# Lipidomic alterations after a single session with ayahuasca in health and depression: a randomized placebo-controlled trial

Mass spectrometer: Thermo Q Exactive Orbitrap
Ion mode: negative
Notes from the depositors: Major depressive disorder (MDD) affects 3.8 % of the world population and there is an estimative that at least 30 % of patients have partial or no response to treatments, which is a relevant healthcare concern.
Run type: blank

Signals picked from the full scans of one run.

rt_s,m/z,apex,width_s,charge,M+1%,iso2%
525,383.281,1.3e5,7,-,-,-
525,122.033,1.2e5,7,-,-,-
526,840.576,2.7e5,47,-,-,-
526,463.328,2.4e5,46,-,-,-
526,213.015,1.9e5,11,-,-,-
526,485.213,1.7e5,7,-,-,-
526,301.011,1.5e5,7,-,-,-
526,301.981,1.2e5,8,-,-,-
526,745.494,1.1e5,6,-,-,-
526,141.092,9.2e4,7,-,-,-
527,691.560,2.4e5,50,-,-,-
527,203.029,2.0e5,9,-,-,-
527,146.963,1.6e5,12,-,-,-
527,479.306,1.4e5,14,-,-,-
527,642.263,1.4e5,14,-,-,-
527,306.027,1.0e5,7,-,-,-
527,447.334,2.6e5,4,-,-,-
527,466.265,2.2e5,14,-,-,-
527,363.043,1.5e5,6,-,-,-
527,202.997,1.4e5,9,-,-,-
527,209.004,1.4e5,14,-,-,-
527,418.914,1.4e5,8,-,-,-
527,343.176,1.2e5,6,-,-,-
527,301.130,1.0e5,7,-,-,-
528,580.339,2.8e5,3,-,-,-
528,549.295,2.0e5,12,-,-,-
528,434.860,1.4e5,7,-,-,-
529,517.266,2.3e5,4,-,-,-
529,369.301,2.3e5,33,-,-,-
529,216.989,1.7e5,12,-,-,-
529,116.579,1.7e5,58,-,-,-
529,476.986,1.5e5,7,-,-,-
529,224.993,1.5e5,14,-,-,-
529,300.263,1.4e5,13,-,-,-
529,255.124,1.4e5,17,-,-,-
529,145.087,1.3e5,8,-,-,-
529,279.039,1.3e5,5,-,-,-
529,186.114,1.0e5,6,-,-,-
529,473.275,1.0e5,7,-,-,-
529,731.477,2.2e5,38,-,-,-
529,361.224,9.0e4,4,-,-,-
530,141.011,3.2e5,8,-,-,-
530,314.980,2.2e5,38,-,-,-
530,517.302,2.2e5,12,-,-,-
530,377.004,2.0e5,9,-,-,-
530,387.329,1.3e5,9,-,-,-
531,441.018,2.0e5,4,-,-,-
531,216.918,1.8e5,55,-,-,-
531,466.044,1.7e5,8,-,-,-
531,200.174,1.7e5,14,-,-,-
531,545.227,1.4e5,5,-,-,-
531,465.410,1.2e5,4,-,-,-
531,562.287,1.1e5,6,-,-,-
532,698.328,2.1e5,5,-,-,-
532,183.033,1.9e5,20,-,-,-
532,766.287,1.6e5,6,-,-,-
532,224.023,1.7e5,19,-,-,-
532,354.014,1.6e5,38,-,-,-
532,403.196,1.3e5,17,-,-,-
533,603.306,2.5e5,5,-,-,-
533,548.297,2.1e5,6,-,-,-
533,217.088,1.8e5,82,-,-,-
533,839.574,1.8e5,24,-,-,-
533,460.331,1.6e5,4,-,-,-
533,142.012,1.2e5,8,-,-,-
533,677.291,1.2e5,7,-,-,-
533,197.963,1.1e5,7,-,-,-
534,341.196,1.6e5,8,-,-,-
534,285.207,1.5e5,5,-,-,-
534,116.080,1.4e5,9,-,-,-
534,466.034,1.3e5,6,-,-,-
534,390.296,1.3e5,7,-,-,-
535,563.276,3.1e5,19,-,-,-
535,141.024,2.7e5,9,-,-,-
535,141.012,2.1e5,8,-,-,-
535,465.235,1.9e5,21,-,-,-
535,331.140,1.7e5,10,-,-,-
535,369.301,1.6e5,21,-,-,-
535,421.300,1.4e5,13,-,-,-
535,693.247,3.5e5,27,-,-,-
535,508.481,2.5e5,12,-,-,-
535,126.905,2.3e5,34,-,-,-
535,592.321,2.0e5,14,-,-,-
535,271.119,2.0e5,5,-,-,-
535,466.042,1.9e5,7,-,-,-
535,495.318,1.7e5,6,-,-,-
535,425.364,1.6e5,12,-,-,-
535,200.945,1.5e5,13,-,-,-
535,209.004,1.4e5,14,-,-,-
535,126.987,1.2e5,5,-,-,-
536,234.158,2.1e5,34,-,-,-
536,466.577,1.5e5,6,-,-,-
536,529.269,1.5e5,17,-,-,-
536,157.051,1.5e5,49,-,-,-
536,315.181,1.2e5,8,-,-,-
536,298.247,1.1e5,19,-,-,-
537,621.299,2.6e5,11,-,-,-
537,693.301,2.0e5,52,-,-,-
537,174.992,1.9e5,32,-,-,-
537,178.095,1.4e5,10,-,-,-
537,625.287,1.3e5,13,-,-,-
537,345.192,1.3e5,7,-,-,-
537,487.290,3.7e5,16,-,-,-
537,616.272,2.6e5,19,-,-,-
537,581.516,1.8e5,10,-,-,-
537,302.999,1.7e5,8,-,-,-
537,125.097,1.6e5,8,-,-,-
537,194.988,1.5e5,18,-,-,-
537,299.186,1.4e5,10,-,-,-
537,345.228,1.4e5,7,-,-,-
537,276.932,1.3e5,4,-,-,-
537,320.997,1.0e5,8,-,-,-
538,671.296,2.9e5,40,-,-,-
538,417.341,2.7e5,46,-,-,-
538,519.349,2.4e5,33,-,-,-
538,686.568,2.1e5,20,-,-,-
538,257.140,2.0e5,8,-,-,-
538,162.020,1.8e5,9,-,-,-
538,647.511,1.7e5,4,-,-,-
538,156.998,1.7e5,14,-,-,-
538,387.203,1.7e5,19,-,-,-
538,853.534,1.5e5,9,-,-,-
538,364.986,1.2e5,5,-,-,-
539,203.029,1.9e5,12,-,-,-
539,357.192,1.9e5,17,-,-,-
539,778.588,1.8e5,7,-,-,-
539,241.145,1.6e5,17,-,-,-
539,116.204,1.5e5,56,-,-,-
539,418.913,1.5e5,8,-,-,-
539,487.210,1.4e5,5,-,-,-
539,123.902,1.3e5,34,-,-,-
540,542.300,3.6e5,31,-,-,-
540,597.218,2.5e5,19,-,-,-
540,291.008,2.4e5,13,-,-,-
540,140.972,1.7e5,66,-,-,-
540,243.160,1.4e5,14,-,-,-
540,141.011,3.1e5,23,-,-,-
540,116.328,2.7e5,57,-,-,-
540,525.309,2.6e5,36,-,-,-
540,814.561,2.6e5,12,-,-,-
540,215.010,2.6e5,14,-,-,-
540,842.590,2.6e5,19,-,-,-
540,465.565,2.5e5,4,-,-,-
540,437.025,2.1e5,19,-,-,-
540,479.306,2.1e5,4,-,-,-
540,509.315,1.7e5,17,-,-,-
540,327.254,1.4e5,4,-,-,-
540,126.987,1.3e5,6,-,-,-
540,387.329,1.1e5,5,-,-,-
541,603.306,2.8e5,19,-,-,-
541,681.302,2.1e5,53,-,-,-
541,766.288,2.0e5,22,-,-,-
541,112.982,1.4e5,4,-,-,-
541,173.118,1.4e5,14,-,-,-
541,520.351,1.4e5,6,-,-,-
541,173.082,1.3e5,13,-,-,-
542,454.292,3.7e5,15,-,-,-
542,367.358,3.1e5,19,-,-,-
542,544.231,2.8e5,14,-,-,-
542,913.557,2.2e5,6,-,-,-
542,605.250,2.0e5,12,-,-,-
542,127.040,2.0e5,22,-,-,-
542,196.994,1.6e5,32,-,-,-
542,378.059,1.5e5,13,-,-,-
542,741.296,1.3e5,9,-,-,-
542,545.014,1.2e5,6,-,-,-
542,691.339,1.9e5,13,-,-,-
542,577.521,1.9e5,9,-,-,-
542,371.208,1.1e5,5,-,-,-
542,271.192,1.0e5,7,-,-,-
543,180.067,1.8e5,58,-,-,-
543,155.108,1.7e5,5,-,-,-
543,621.262,1.6e5,20,-,-,-
543,249.150,1.2e5,7,-,-,-
543,294.179,1.1e5,4,-,-,-
544,217.014,3.7e5,10,-,-,-
544,588.307,2.2e5,12,-,-,-
544,146.025,2.1e5,121,-,-,-
544,203.029,1.7e5,5,-,-,-
544,551.343,1.6e5,13,-,-,-
544,194.928,1.4e5,7,-,-,-
545,445.267,2.4e5,13,-,-,-
545,408.287,1.8e5,14,-,-,-
545,377.003,1.7e5,11,-,-,-
545,405.213,1.1e5,6,-,-,-
545,359.208,1.3e5,10,-,-,-
546,343.176,1.7e5,3,-,-,-
546,361.187,1.3e5,6,-,-,-
546,100.934,1.0e5,8,-,-,-
547,391.306,2.2e5,14,-,-,-
547,428.915,1.6e5,19,-,-,-
547,264.946,1.4e5,11,-,-,-
547,219.999,1.4e5,6,-,-,-
547,537.488,1.3e5,13,-,-,-
547,317.197,1.3e5,7,-,-,-
547,202.997,1.2e5,6,-,-,-
547,375.203,1.2e5,14,-,-,-
547,694.248,2.2e5,34,-,-,-
547,548.297,2.2e5,20,-,-,-
547,855.592,2.1e5,24,-,-,-
547,285.207,1.9e5,14,-,-,-
547,803.262,1.7e5,38,-,-,-
547,574.965,1.5e5,5,-,-,-
548,457.245,1.5e5,10,-,-,-
548,490.872,1.4e5,6,-,-,-
548,279.039,1.3e5,25,-,-,-
548,268.902,1.3e5,4,-,-,-
549,637.305,2.0e5,19,-,-,-
549,415.233,1.7e5,18,-,-,-
550,217.013,3.8e5,11,-,-,-
550,304.964,2.5e5,27,-,-,-
550,162.020,1.8e5,9,-,-,-
550,448.997,1.7e5,22,-,-,-
550,149.061,1.5e5,7,-,-,-
550,433.317,1.2e5,6,-,-,-
550,465.047,3.2e5,4,1,32,-
550,401.219,2.0e5,32,-,-,-
550,579.534,1.8e5,29,-,-,-
550,301.011,1.6e5,25,-,-,-
550,532.287,1.4e5,9,-,-,-
550,549.295,1.4e5,11,-,-,-
550,509.315,1.3e5,7,-,-,-
551,497.316,2.8e5,17,-,-,-
551,558.302,1.9e5,17,-,-,-
551,460.331,1.7e5,13,-,-,-
551,684.597,1.6e5,19,-,-,-
551,248.080,1.6e5,9,-,-,-
551,331.176,1.4e5,24,-,-,-
551,588.307,1.4e5,4,-,-,-
551,358.946,1.2e5,5,-,-,-
551,217.108,1.2e5,4,-,-,-
551,405.213,1.1e5,6,-,-,-
551,197.309,1.1e5,9,-,-,-
552,541.347,2.1e5,27,-,-,-
552,239.129,1.9e5,32,-,-,-
552,431.228,1.8e5,35,-,-,-
552,200.945,1.7e5,15,-,-,-
552,200.174,1.6e5,8,-,-,-
552,375.166,1.5e5,4,-,-,-
552,496.341,1.4e5,20,-,-,-
552,328.959,1.1e5,7,-,-,-
552,563.278,2.4e5,26,-,-,-
552,178.124,1.5e5,4,-,-,-
552,642.263,1.3e5,5,-,-,-
553,787.597,2.3e5,16,-,-,-
553,168.020,2.1e5,95,-,-,-
553,287.045,2.1e5,5,-,-,-
553,561.326,1.7e5,20,-,-,-
553,407.294,1.5e5,4,-,-,-
553,868.606,1.3e5,4,-,-,-
553,245.103,1.2e5,6,-,-,-
553,408.870,1.2e5,7,-,-,-
554,357.192,1.7e5,67,-,-,-
554,229.108,1.5e5,4,-,-,-
554,421.291,1.4e5,5,-,-,-
554,364.889,1.4e5,4,-,-,-
554,122.033,1.3e5,8,-,-,-
554,378.985,1.2e5,9,-,-,-
554,303.145,1.2e5,5,-,-,-
554,445.243,1.1e5,9,-,-,-
554,425.365,1.0e5,8,-,-,-
555,387.329,1.3e5,7,-,-,-
555,159.103,1.1e5,9,-,-,-
555,156.005,1.0e5,4,-,-,-
555,465.582,2.1e5,12,-,-,-
555,635.561,1.5e5,11,-,-,-
555,517.280,1.5e5,22,-,-,-
555,255.949,1.4e5,29,-,-,-
555,793.568,1.1e5,4,-,-,-
555,389.218,1.1e5,6,-,-,-
556,801.263,1.9e5,28,1,66,-
556,522.239,1.5e5,5,-,-,-
556,209.969,1.4e5,12,-,-,-
556,392.905,1.3e5,15,-,-,-
556,187.134,1.2e5,6,-,-,-
556,568.353,1.0e5,9,-,-,-
557,776.615,2.7e5,6,-,-,-
557,356.965,1.8e5,30,-,-,-
557,545.282,1.7e5,13,-,-,-
557,479.306,1.4e5,6,-,-,-
557,641.262,3.4e5,17,-,-,-
557,775.613,3.2e5,11,-,-,-
557,517.301,1.8e5,27,-,-,-
557,642.542,1.7e5,9,-,-,-
557,224.023,1.6e5,14,-,-,-
557,270.252,1.1e5,5,-,-,-
558,157.051,1.5e5,58,-,-,-
558,225.113,1.1e5,5,-,-,-
558,317.197,1.1e5,9,-,-,-
558,379.252,1.0e5,8,-,-,-
558,229.045,1.0e5,5,-,-,-
559,639.569,3.1e5,12,-,-,-
559,465.041,2.5e5,12,-,-,-
559,300.081,2.0e5,28,-,-,-
559,361.012,1.4e5,9,-,-,-
559,221.067,1.3e5,6,-,-,-
559,442.980,1.3e5,43,-,-,-
559,687.310,1.2e5,10,-,-,-
559,495.318,9.5e4,14,-,-,-
560,299.150,1.8e5,26,-,-,-
560,390.914,1.6e5,21,-,-,-
560,215.165,1.6e5,5,-,-,-
560,412.951,1.5e5,6,-,-,-
560,353.343,1.5e5,14,-,-,-
560,300.263,1.3e5,17,-,-,-
560,245.997,1.2e5,12,-,-,-
560,407.187,1.1e5,7,-,-,-
560,403.233,1.0e5,6,-,-,-
560,336.952,1.6e5,11,-,-,-
560,200.174,1.3e5,15,-,-,-
560,448.997,1.2e5,5,-,-,-
560,642.263,1.2e5,4,-,-,-
560,369.301,1.0e5,6,-,-,-
561,283.192,1.8e5,17,-,-,-
561,377.004,1.4e5,10,-,-,-
562,360.017,2.1e5,61,-,-,-
562,327.254,1.5e5,13,-,-,-
562,217.108,1.3e5,40,-,-,-
562,403.197,1.3e5,24,-,-,-
562,516.935,1.2e5,7,-,-,-
562,418.914,1.0e5,6,-,-,-
562,338.914,9.8e4,4,-,-,-
563,141.011,2.6e5,31,-,-,-
563,686.569,1.6e5,17,-,-,-
563,359.208,1.4e5,17,-,-,-
563,433.208,1.2e5,4,-,-,-
563,219.999,1.0e5,5,-,-,-
563,213.113,9.3e4,12,-,-,-
563,225.113,1.3e5,6,-,-,-
563,389.182,1.3e5,8,-,-,-
563,690.365,1.0e5,4,-,-,-
563,301.130,9.5e4,4,-,-,-
564,354.014,1.7e5,52,-,-,-
564,588.306,1.0e5,9,-,-,-
564,363.202,1.0e5,3,-,-,-
565,495.344,2.8e5,6,-,-,-
565,141.022,2.5e5,22,-,-,-
565,227.093,1.3e5,4,-,-,-
565,267.233,1.0e5,6,-,-,-
565,437.025,1.7e5,6,-,-,-
565,490.873,1.6e5,22,-,-,-
565,375.166,1.4e5,11,-,-,-
565,269.013,1.2e5,25,-,-,-
566,176.981,1.9e5,32,-,-,-
566,558.302,1.7e5,17,-,-,-
566,248.080,1.3e5,5,-,-,-
566,479.375,1.3e5,10,-,-,-
566,742.298,1.1e5,4,-,-,-
566,215.165,1.1e5,4,-,-,-
567,216.988,1.4e5,7,-,-,-
567,173.118,1.3e5,42,-,-,-
567,509.316,1.3e5,17,-,-,-
567,301.981,1.2e5,6,-,-,-
567,519.349,1.2e5,12,-,-,-
567,802.265,1.0e5,5,-,-,-
568,473.384,2.8e5,5,-,-,-
568,492.247,1.4e5,9,-,-,-
568,278.001,1.4e5,4,-,-,-
568,475.254,1.1e5,6,-,-,-
568,287.114,9.5e4,12,-,-,-
568,361.012,1.6e5,35,-,-,-
568,264.946,1.5e5,29,-,-,-
568,223.028,1.2e5,7,-,-,-
568,216.004,1.1e5,11,-,-,-
568,478.986,9.9e4,8,-,-,-
568,461.240,9.8e4,17,-,-,-
569,173.082,1.5e5,19,-,-,-
569,465.045,1.4e5,14,-,-,-
569,371.171,1.3e5,14,-,-,-
569,765.341,1.2e5,12,-,-,-
569,156.005,1.2e5,25,-,-,-
569,192.139,1.1e5,9,-,-,-
569,443.228,7.5e4,3,-,-,-
570,234.158,1.9e5,40,-,-,-
570,457.998,1.9e5,55,-,-,-
570,317.197,1.4e5,6,-,-,-
570,341.196,1.2e5,7,-,-,-
570,486.310,9.2e4,10,-,-,-
570,614.984,9.2e4,8,-,-,-
570,202.997,1.9e5,51,-,-,-
570,227.129,1.7e5,17,-,-,-
570,280.974,1.5e5,19,-,-,-
570,126.905,1.5e5,16,-,-,-
570,379.252,1.2e5,4,-,-,-
570,301.129,1.2e5,7,-,-,-
571,285.207,1.6e5,5,-,-,-
571,257.240,1.2e5,3,-,-,-
572,241.181,1.4e5,7,-,-,-
572,333.156,1.3e5,6,-,-,-
572,415.198,1.2e5,3,-,-,-
573,137.027,3.7e5,7,-,-,-
573,868.607,1.5e5,6,-,-,-
573,623.562,1.5e5,6,-,-,-
573,743.295,1.4e5,6,-,-,-
573,245.103,1.3e5,17,-,-,-
573,619.325,9.9e4,7,-,-,-
573,131.071,9.8e4,9,-,-,-
573,229.045,9.7e4,4,-,-,-
573,112.982,9.1e4,7,-,-,-
573,363.042,1.3e5,8,-,-,-
